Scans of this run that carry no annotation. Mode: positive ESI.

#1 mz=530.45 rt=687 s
mz: 128.88,158.87,226.81,227.83,241.96,253.99,294.76,324.34,324.83,328.80,362.70,397.00,398.32,419.97,487.26,500.00,515.13,521.05,527.00,527.97,528.23,528.69,528.91,530.21,530.27
RelativeIntensity: 7,10,27,8,5,5,5,7,5,5,5,7,5,6,7,5,5,7,7,5,9,5,5,100,18

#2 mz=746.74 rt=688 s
mz: 652.92,692.93,693.93,708.95,709.96,710.95,746.39
RelativeIntensity: 2,3,2,100,25,10,4

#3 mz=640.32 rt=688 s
mz: 122.03,130.89,133.00,149.87,154.98,174.83,208.95,231.96,242.97,244.91,265.80,282.84,283.09,306.71,330.08,330.98,365.70,401.69,485.50,540.02,548.49,552.96,568.98,569.97,575.70,596.95,609.02,636.90,637.02,637.11,637.55,637.83,638.22,640.03,640.22,640.55
RelativeIntensity: 25,15,17,16,24,15,15,15,19,18,33,14,17,19,15,16,14,16,17,17,14,15,21,24,18,15,15,16,15,15,14,31,37,100,18,49

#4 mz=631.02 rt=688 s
mz: 52.39,107.01,107.04,122.02,125.03,150.94,158.87,186.94,226.82,252.81,283.01,287.68,291.05,294.76,329.00,362.65,362.71,363.70,423.63,428.99,430.66,474.92,498.61,508.25,555.06,566.55,595.02,626.95,627.93,628.02,628.21,628.96,629.03,629.17,630.72,630.94
RelativeIntensity: 10,9,9,100,11,8,28,9,43,9,12,14,9,16,10,9,62,8,8,9,37,8,32,8,12,13,13,7,8,11,9,16,10,12,32,8

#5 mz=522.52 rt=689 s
mz: 124.98,184.83,208.98,226.88,254.21,264.04,268.21,270.24,271.24,284.21,303.02,306.85,320.77,323.06,324.20,325.21,343.01,375.10,380.81,385.07,386.74,388.73,455.17,456.69,465.39,480.37,481.79,486.15,504.64,506.78,520.19,520.43,522.18,522.44,522.61,522.66
RelativeIntensity: 3,10,3,3,4,3,3,3,6,4,2,3,4,3,2,3,3,3,3,2,3,3,9,3,2,3,8,4,3,3,3,11,5,100,3,4

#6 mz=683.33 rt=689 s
mz: 158.92,173.97,174.10,219.11,226.88,230.08,231.18,233.91,268.85,271.13,293.09,353.78,371.06,374.98,381.09,447.76,481.88,492.85,498.76,537.30,576.47,609.18,613.16,614.18,651.22,680.28,680.46,680.83,681.21,681.28,681.45,683.11,683.23,683.34,683.39,683.47
RelativeIntensity: 6,7,6,5,6,5,6,5,6,6,5,5,8,5,5,5,5,5,6,5,5,6,10,6,6,6,6,6,6,5,9,5,100,7,5,6

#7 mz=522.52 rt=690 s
mz: 133.05,184.83,223.15,226.89,228.17,239.07,240.21,259.47,261.05,261.09,270.23,271.23,298.22,316.80,320.77,351.15,421.00,441.05,455.16,456.71,464.38,485.15,491.16,503.16,504.17,518.88,519.12,519.16,519.68,520.33,520.38,520.42,520.50,522.44,522.55,522.64
RelativeIntensity: 3,3,3,3,4,5,2,2,3,3,4,2,2,3,6,3,4,3,4,3,3,3,3,3,3,3,3,3,3,3,5,9,3,100,4,2

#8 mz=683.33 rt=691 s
mz: 136.07,139.33,142.99,174.98,178.06,199.04,211.92,226.88,227.13,276.94,283.18,321.15,326.98,339.87,352.78,359.14,376.85,394.21,440.82,496.06,507.15,566.72,588.87,613.16,614.15,647.98,651.23,658.93,666.35,679.27,679.74,680.19,680.45,680.58,681.17,683.23
RelativeIntensity: 5,5,5,4,5,4,5,12,5,6,4,4,4,5,4,4,4,4,5,5,5,5,6,9,8,5,7,4,4,7,6,7,4,6,5,100

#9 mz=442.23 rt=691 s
mz: 172.99,184.05,214.05,241.53,271.06,275.03,283.06,287.05,304.89,305.05,315.06,315.98,316.98,357.04,357.14,371.05,373.16,397.18,399.14,410.06,439.11,439.37,440.15,440.38,442.17
RelativeIntensity: 28,38,36,24,25,34,31,29,45,38,58,34,29,25,37,25,27,31,32,32,36,78,27,28,100

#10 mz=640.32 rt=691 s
mz: 53.83,107.93,122.07,136.07,158.01,158.92,163.62,226.88,226.92,242.00,283.17,290.05,300.89,311.21,312.21,333.86,377.79,391.07,436.83,459.70,467.27,469.79,472.07,493.41,537.42,549.44,569.14,573.30,606.22,637.18,638.01,638.14,638.20,638.25,640.22,640.31
RelativeIntensity: 28,20,29,20,19,42,20,42,24,20,19,23,21,22,19,23,21,19,31,19,28,29,25,20,19,21,82,24,24,52,20,20,37,24,100,25

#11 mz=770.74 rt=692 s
mz: 156.94,158.92,166.89,226.88,227.89,227.91,252.81,265.88,265.92,311.83,322.96,324.97,362.74,362.82,371.70,409.64,430.78,447.77,498.75,499.75,500.76,524.67,566.71,567.72,600.74,607.14,633.41,634.68,635.69,702.65,726.14,751.51,766.33,767.31,769.16,769.23
RelativeIntensity: 8,28,8,100,7,8,7,13,7,7,8,9,8,38,8,7,44,7,17,8,8,11,53,11,7,7,7,10,7,9,8,7,10,8,8,7

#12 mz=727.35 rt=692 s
mz: 147.07,158.91,190.07,216.13,226.88,248.97,252.80,252.89,292.87,300.90,318.77,322.95,333.84,422.76,459.76,479.12,482.17,515.59,524.67,536.61,567.70,585.15,592.64,657.16,658.19,660.42,683.17,685.22,687.23,691.26,698.28,724.32,725.19,727.02,727.05,727.24
RelativeIntensity: 6,6,7,5,14,5,6,6,6,5,6,5,5,6,7,5,5,5,6,5,5,6,5,6,5,6,8,8,9,6,5,5,5,5,5,100

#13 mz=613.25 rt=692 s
mz: 78.83,108.05,158.92,184.83,196.05,199.10,207.97,217.05,226.88,239.03,243.87,256.15,270.90,271.79,280.96,284.92,329.09,354.97,356.96,362.04,400.87,401.86,402.87,441.10,475.69,482.64,576.20,577.22,593.98,610.21,610.46,611.00,611.16,611.24,611.72,613.16
RelativeIntensity: 11,21,12,11,10,9,10,11,9,18,10,9,12,13,11,9,10,11,13,11,11,9,9,9,9,11,14,12,9,19,13,24,12,9,9,100

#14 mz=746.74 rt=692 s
mz: 693.14,694.15,709.17,710.17,711.16,746.62
RelativeIntensity: 5,3,100,30,12,4

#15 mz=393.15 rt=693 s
mz: 103.49,122.10,129.99,141.07,158.97,173.20,226.95,255.93,257.11,269.06,325.06,342.41,347.25,390.26,390.37,391.16,391.21,391.28,391.32,393.21
RelativeIntensity: 4,5,4,4,5,3,12,3,3,3,3,4,3,5,3,6,5,3,3,100

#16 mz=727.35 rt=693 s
mz: 129.99,158.96,184.98,200.95,213.03,216.93,218.16,226.95,252.88,268.97,272.17,295.21,299.20,300.96,309.19,320.87,331.16,369.03,388.85,427.08,472.90,473.85,490.78,494.26,517.06,525.82,571.84,592.81,657.39,685.44,686.42,704.46,707.50,708.11,724.51,727.46
RelativeIntensity: 5,4,6,4,5,5,7,7,8,7,6,6,4,5,5,12,4,4,4,5,4,4,4,5,5,4,4,6,4,7,8,5,5,5,6,100

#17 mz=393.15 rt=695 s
mz: 109.10,129.99,149.02,158.97,166.09,174.08,186.89,189.05,203.06,226.95,227.20,254.98,275.16,298.30,305.15,306.93,319.13,326.95,368.34,390.11,390.17,390.25,390.37,391.14,391.19,391.24,393.10,393.21,393.33
RelativeIntensity: 4,4,4,10,4,3,5,4,5,8,3,4,4,4,4,4,4,4,4,3,3,8,3,4,8,4,4,100,4

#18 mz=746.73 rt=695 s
mz: 122.10,125.90,158.96,200.95,226.95,252.88,265.96,266.97,271.11,273.18,305.17,327.15,409.29,430.92,472.90,529.21,595.13,598.16,614.35,653.31,683.43,683.79,693.35,694.34,695.35,705.19,709.38,710.39,711.38,744.43,744.83,746.53,746.85
RelativeIntensity: 3,2,2,3,4,3,3,2,2,2,4,2,2,3,2,2,3,2,2,6,3,3,12,3,3,2,100,40,17,3,3,3,12

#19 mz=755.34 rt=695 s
mz: 129.99,158.97,183.29,191.15,226.95,227.95,230.93,243.68,265.96,284.03,372.75,381.29,416.61,575.38,584.90,631.42,632.42,655.31,683.43,689.45,695.35,696.35,697.34,709.38,710.38,711.38,712.26,712.39,713.05,713.39,714.25,714.39,751.48,752.40,753.54,755.46
RelativeIntensity: 4,9,4,3,12,4,4,4,3,4,4,4,4,4,4,7,4,5,5,4,9,9,5,5,37,100,4,72,4,29,4,5,5,4,4,15

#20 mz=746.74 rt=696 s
mz: 158.96,200.86,223.94,226.95,243.94,278.11,280.05,315.34,347.25,362.92,379.09,387.23,431.91,463.84,540.90,653.32,662.64,676.87,683.45,693.35,695.36,709.38,709.45,710.38,711.38,743.43,743.61,743.96,744.41,744.82,746.84
RelativeIntensity: 3,3,2,7,2,3,2,2,2,2,3,2,2,2,3,5,2,2,2,6,4,100,4,28,12,3,2,2,3,2,13

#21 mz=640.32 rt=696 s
mz: 122.10,129.05,130.16,136.11,158.96,200.95,219.13,226.95,283.26,302.85,311.31,379.90,388.21,396.88,401.94,425.30,437.95,457.21,506.27,511.56,521.54,553.31,569.31,570.32,570.44,577.50,583.87,601.44,604.35,609.59,628.59,637.38,637.53,637.85,640.41,640.60
RelativeIntensity: 12,10,9,11,11,9,12,18,9,9,10,9,10,9,12,9,10,10,10,9,11,9,25,9,9,9,9,9,10,10,13,11,12,9,100,12

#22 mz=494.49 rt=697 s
mz: 155.34,158.97,184.89,196.62,226.95,241.69,242.28,243.28,247.11,253.90,268.29,270.31,271.31,272.32,294.94,325.13,327.18,362.93,381.20,422.52,424.78,427.13,427.29,439.98,455.44,463.27,463.78,491.30,492.29,492.45,492.49,492.54,492.80,494.19,494.34,494.56
RelativeIntensity: 1,1,1,1,6,1,3,2,1,1,1,3,1,1,1,1,1,2,2,1,2,1,1,1,2,1,2,1,1,1,1,2,2,1,2,100

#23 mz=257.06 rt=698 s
mz: 90.98,110.70,116.24,171.11,173.10,194.10,199.97,232.05,238.45,239.15,252.91,255.19,257.07,257.10,257.13,257.31
RelativeIntensity: 9,8,7,6,7,6,6,10,7,9,7,5,7,100,7,15

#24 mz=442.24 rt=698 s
mz: 129.99,197.98,214.21,215.08,226.95,243.24,260.11,275.11,315.15,318.17,336.99,371.16,371.22,383.20,399.35,406.22,439.24,439.46,439.50,440.34,440.53,442.30,442.36
RelativeIntensity: 19,24,20,20,19,17,18,18,21,18,20,16,17,18,18,18,33,12,45,25,15,100,19

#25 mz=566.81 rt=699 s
mz: 75.97,92.17,102.95,113.24,123.45,158.96,190.09,226.25,226.95,255.28,265.96,292.96,294.94,295.95,325.06,362.93,362.96,363.93,405.12,430.92,430.99,431.92,441.28,455.29,465.24,483.19,484.53,498.89,508.55,521.58,530.53,534.30,542.09,563.34,565.27,566.62
RelativeIntensity: 10,10,14,14,11,46,11,10,43,14,11,10,31,18,12,100,9,20,9,51,10,18,10,13,11,9,10,15,17,12,11,14,12,13,10,18

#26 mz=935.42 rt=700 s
mz: 158.96,197.98,226.95,311.29,320.87,448.21,476.27,503.25,504.25,505.24,520.25,521.25,535.23,548.28,549.24,552.26,566.88,581.26,606.29,607.25,608.26,609.27,625.27,634.87,693.29,694.29,695.29,770.85,796.78,831.54,885.55,886.56,887.56,888.56,933.58,935.55
RelativeIntensity: 3,3,13,3,3,3,3,54,21,4,12,5,3,3,3,3,4,3,11,22,7,4,3,4,30,13,5,4,3,4,4,6,6,6,14,100

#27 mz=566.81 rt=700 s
mz: 114.44,158.97,184.89,213.08,226.95,231.09,265.96,271.00,275.05,282.27,282.32,284.29,294.94,295.94,333.13,362.92,363.93,393.22,400.27,413.24,430.66,430.91,464.52,497.27,498.32,499.19,499.25,519.22,529.81,530.52,531.81,532.85,537.29,563.43,565.27,566.59
RelativeIntensity: 16,30,21,11,78,11,9,11,16,10,23,13,30,12,11,100,11,11,10,12,11,34,11,10,9,12,12,10,10,36,13,10,10,11,11,15

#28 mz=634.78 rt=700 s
mz: 90.98,122.10,141.05,158.96,183.06,187.03,195.94,226.95,227.95,245.07,265.96,294.94,295.09,333.96,338.13,357.48,359.88,362.93,363.94,364.94,377.24,389.09,430.92,431.92,441.32,452.24,498.90,507.29,567.45,569.32,591.30,621.66,631.61,632.58,634.45,634.55
RelativeIntensity: 12,10,10,55,10,9,11,87,15,9,10,17,9,11,9,9,9,100,16,11,10,9,96,10,11,12,18,9,10,27,9,9,9,16,14,9

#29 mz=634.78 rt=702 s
mz: 74.85,122.10,158.96,200.11,226.95,227.96,231.10,247.22,252.87,259.94,261.13,262.86,267.97,282.32,289.09,309.27,311.29,357.20,362.93,364.34,364.94,375.21,430.91,431.91,496.84,498.90,545.33,551.37,566.88,569.32,570.31,632.27,632.88,634.42,634.45,634.73
RelativeIntensity: 9,13,47,9,100,8,7,7,8,7,7,7,7,8,7,7,7,7,45,7,8,8,52,7,7,17,8,8,14,10,7,7,7,10,17,7

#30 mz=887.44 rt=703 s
mz: 175.04,226.95,362.93,381.34,430.91,459.22,487.25,505.21,515.24,532.33,533.25,549.24,565.25,566.89,575.27,576.26,580.21,592.26,593.27,594.27,595.31,608.26,609.27,610.27,703.88,815.51,823.82,827.53,828.54,844.55,849.53,869.55,870.55,883.53,885.55,887.56
RelativeIntensity: 2,7,4,3,4,4,4,3,6,3,3,5,3,3,12,4,2,10,13,6,3,6,8,3,3,3,2,3,3,3,3,5,3,3,6,100

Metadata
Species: Cyanobacteria
Acquired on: maXis
Preparation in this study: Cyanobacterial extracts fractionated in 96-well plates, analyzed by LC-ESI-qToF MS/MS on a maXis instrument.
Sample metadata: method: LC-ESI-qToF MS/MS, maXis
Study: Cyanobacteria
MassIVE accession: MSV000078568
